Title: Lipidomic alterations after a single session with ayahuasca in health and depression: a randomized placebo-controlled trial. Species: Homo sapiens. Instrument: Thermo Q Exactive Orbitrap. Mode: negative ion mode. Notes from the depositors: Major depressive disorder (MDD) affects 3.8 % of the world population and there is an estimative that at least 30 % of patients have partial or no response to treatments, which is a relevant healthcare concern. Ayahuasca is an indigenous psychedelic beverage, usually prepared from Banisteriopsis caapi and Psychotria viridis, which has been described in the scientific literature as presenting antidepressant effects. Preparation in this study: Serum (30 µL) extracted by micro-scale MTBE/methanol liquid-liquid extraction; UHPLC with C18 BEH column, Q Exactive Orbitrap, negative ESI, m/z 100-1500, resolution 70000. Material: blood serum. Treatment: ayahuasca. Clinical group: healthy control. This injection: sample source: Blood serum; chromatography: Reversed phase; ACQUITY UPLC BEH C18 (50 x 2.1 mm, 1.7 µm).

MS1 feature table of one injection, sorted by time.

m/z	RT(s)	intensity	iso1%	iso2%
276.943	488	1.3e5	-	-
599.215	488	1.2e5	-	-
425.053	488	1.1e5	-	-
169.017	488	8.9e4	-	-
373.187	489	1.4e5	-	-
924.596	489	1.0e5	-	-
275.026	489	9.6e4	-	-
492.247	490	2.6e5	-	-
351.221	490	1.8e5	-	-
131.071	490	1.3e5	-	-
243.160	490	1.3e5	-	-
200.174	490	1.2e5	-	-
406.274	490	1.2e5	-	-
186.114	490	1.1e5	-	-
445.243	490	9.9e4	-	-
804.577	490	9.8e4	-	-
333.156	490	1.3e5	-	-
298.247	490	9.1e4	-	-
789.613	491	3.3e5	56	-
337.311	491	1.6e5	-	-
239.129	491	1.5e5	-	-
461.240	491	1.3e5	-	-
440.251	491	1.0e5	-	-
299.186	491	9.2e4	-	-
465.034	492	2.2e5	-	-
158.989	492	1.2e5	-	-
401.218	492	1.2e5	-	-
490.872	492	9.9e4	-	-
446.261	493	1.7e5	-	-
378.059	493	1.6e5	-	-
187.134	493	1.3e5	-	-
438.278	493	1.1e5	-	-
245.103	493	1.1e5	-	-
122.033	493	9.9e4	-	-
598.220	493	8.9e4	-	-
375.894	493	1.3e5	-	-
141.011	494	3.0e5	-	-
168.030	494	1.6e5	-	-
487.210	494	1.5e5	-	-
625.237	494	1.4e5	-	-
301.166	494	1.1e5	-	-
182.988	494	1.1e5	-	-
397.332	494	1.1e5	-	-
197.963	494	9.9e4	-	-
330.947	494	9.7e4	-	-
199.046	495	1.4e5	-	-
434.933	495	1.4e5	-	-
241.145	495	1.3e5	-	-
517.280	495	1.2e5	-	-
287.045	495	1.2e5	-	-
224.023	496	1.1e5	-	-
845.611	496	5.0e5	48	-
548.314	496	2.7e5	-	-
318.996	496	1.3e5	-	-
855.593	496	1.2e5	-	-
300.263	496	1.1e5	-	-
415.198	496	1.1e5	-	-
363.043	496	1.0e5	-	-
225.113	496	9.6e4	-	-
465.431	497	4.0e5	38	-
101.061	497	2.0e5	-	-
431.337	497	1.8e5	-	-
192.139	497	1.3e5	-	-
343.176	497	1.1e5	-	-
259.118	497	1.1e5	-	-
611.133	498	4.7e5	60	34
581.104	498	3.1e5	-	-
674.128	498	2.5e5	68	-
273.134	498	1.8e5	-	-
283.192	498	1.8e5	-	-
565.267	498	1.6e5	-	-
209.934	498	1.1e5	-	-
403.325	498	1.0e5	-	-
647.109	499	3.0e5	60	72
671.099	499	2.6e5	-	-
280.237	499	1.8e5	-	-
438.278	499	1.6e5	-	-
157.051	499	1.4e5	-	-
259.155	499	1.3e5	-	-
274.962	499	1.1e5	-	-
131.071	499	9.4e4	-	-
418.914	500	1.7e5	-	-
371.171	500	1.2e5	-	-
312.299	500	9.8e4	-	-
403.308	500	8.6e4	-	-
597.218	501	2.4e5	-	-
215.010	501	2.3e5	-	-
417.340	501	1.9e5	-	-
357.192	501	1.7e5	-	-
174.993	501	1.5e5	-	-
375.203	501	1.2e5	-	-
495.318	501	1.0e5	-	-
215.129	501	1.7e5	-	-
532.286	501	1.6e5	-	-
302.999	501	1.5e5	-	-
408.286	501	1.2e5	-	-
242.176	502	3.1e5	-	-
364.889	502	1.5e5	-	-
231.087	502	9.1e4	-	-
217.013	503	3.0e5	-	-
